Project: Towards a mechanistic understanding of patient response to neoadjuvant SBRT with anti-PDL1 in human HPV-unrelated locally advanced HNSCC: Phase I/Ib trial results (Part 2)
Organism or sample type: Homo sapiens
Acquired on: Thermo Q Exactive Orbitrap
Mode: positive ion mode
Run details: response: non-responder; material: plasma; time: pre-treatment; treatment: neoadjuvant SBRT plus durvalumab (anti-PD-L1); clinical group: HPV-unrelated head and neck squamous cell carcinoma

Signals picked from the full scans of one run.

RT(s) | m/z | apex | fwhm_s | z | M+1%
96 | 213.185 | 1.8e4 | 9 | - | -
97 | 80.948 | 2.3e4 | 7 | - | -
97 | 115.039 | 2.1e4 | 6 | - | -
97 | 88.023 | 2.0e4 | 6 | - | -
97 | 154.936 | 1.5e4 | 2 | - | -
98 | 253.074 | 2.3e4 | 5 | - | -
98 | 114.965 | 1.7e4 | 2 | - | -
98 | 211.131 | 2.0e4 | 4 | - | -
98 | 137.060 | 1.7e4 | 3 | - | -
98 | 99.014 | 4.3e4 | 7 | - | -
98 | 250.147 | 2.3e4 | 14 | - | -
98 | 191.956 | 2.1e4 | 5 | - | -
98 | 101.012 | 2.0e4 | 6 | - | -
98 | 195.138 | 2.0e4 | 9 | - | -
99 | 132.957 | 8.4e4 | 40 | - | -
99 | 112.076 | 2.3e4 | 12 | - | -
99 | 76.076 | 2.1e4 | 2 | - | -
99 | 312.020 | 1.9e4 | 3 | - | -
99 | 83.049 | 1.7e4 | 3 | - | -
99 | 140.068 | 2.4e4 | 5 | - | -
99 | 211.169 | 1.7e4 | 6 | - | -
100 | 252.174 | 1.9e4 | 5 | - | -
100 | 204.967 | 2.6e4 | 3 | - | -
100 | 236.938 | 2.0e4 | 3 | - | -
100 | 155.003 | 2.0e4 | 4 | - | -
100 | 352.046 | 2.0e4 | 5 | - | -
100 | 135.080 | 1.9e4 | 3 | - | -
100 | 233.138 | 6.7e4 | 9 | - | -
100 | 389.988 | 4.7e4 | 19 | - | -
100 | 193.034 | 2.5e4 | 9 | - | -
100 | 241.216 | 2.4e4 | 10 | - | -
100 | 149.953 | 2.0e4 | 4 | - | -
101 | 638.100 | 2.3e4 | 6 | - | -
101 | 392.287 | 1.7e4 | 5 | - | -
101 | 99.014 | 4.6e4 | 2 | - | -
101 | 311.123 | 2.1e4 | 3 | - | -
101 | 105.091 | 1.9e4 | 6 | - | -
101 | 186.956 | 2.0e5 | 27 | - | -
101 | 203.048 | 2.3e4 | 2 | - | -
102 | 88.112 | 1.7e5 | 9 | - | -
